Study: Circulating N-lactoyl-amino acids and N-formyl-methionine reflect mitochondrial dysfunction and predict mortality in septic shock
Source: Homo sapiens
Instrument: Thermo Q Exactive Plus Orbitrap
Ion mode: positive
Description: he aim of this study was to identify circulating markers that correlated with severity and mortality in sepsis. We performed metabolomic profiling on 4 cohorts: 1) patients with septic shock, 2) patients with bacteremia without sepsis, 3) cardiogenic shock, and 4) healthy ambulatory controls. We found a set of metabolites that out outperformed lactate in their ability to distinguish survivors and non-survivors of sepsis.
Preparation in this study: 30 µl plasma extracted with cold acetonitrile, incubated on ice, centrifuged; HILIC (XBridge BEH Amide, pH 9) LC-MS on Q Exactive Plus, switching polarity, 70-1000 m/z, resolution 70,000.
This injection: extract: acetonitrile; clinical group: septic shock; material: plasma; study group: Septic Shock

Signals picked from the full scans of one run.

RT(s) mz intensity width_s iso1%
261 160.043 9.0e4 7 -
261 618.384 8.3e4 8 -
261 538.176 7.3e4 10 -
261 495.045 6.8e4 6 -
261 400.269 4.8e4 7 -
262 314.123 8.5e5 5 14
262 202.118 7.8e5 10 8
262 159.113 6.0e5 7 9
262 336.105 2.5e5 5 -
262 163.096 2.4e5 5 -
262 258.073 2.3e5 8 -
262 632.400 2.2e5 7 42
262 615.373 1.7e5 6 42
262 445.217 1.5e5 6 21
262 403.320 1.4e5 6 37
262 385.310 1.4e5 6 -
262 138.091 1.3e5 5 -
262 358.087 1.1e5 6 -
262 413.017 1.1e5 6 -
262 137.084 9.5e4 5 -
262 597.363 7.9e4 6 -
262 103.039 6.1e4 10 -
262 543.279 5.8e4 8 -
262 254.107 4.0e4 11 -
262 381.105 3.9e4 5 -
264 122.081 6.6e5 8 6
264 268.090 6.5e5 7 9
264 226.128 2.8e5 5 -
264 304.161 2.7e5 7 -
264 637.355 2.6e5 7 42
264 152.070 1.8e5 6 -
264 284.064 1.7e5 6 -
264 240.084 1.4e5 6 -
264 659.337 1.1e5 7 -
264 253.109 9.4e4 10 -
264 344.158 8.8e4 6 -
264 159.149 8.4e4 8 -
264 247.105 6.3e4 7 -
264 200.092 5.8e4 11 -
264 87.044 5.4e4 7 -
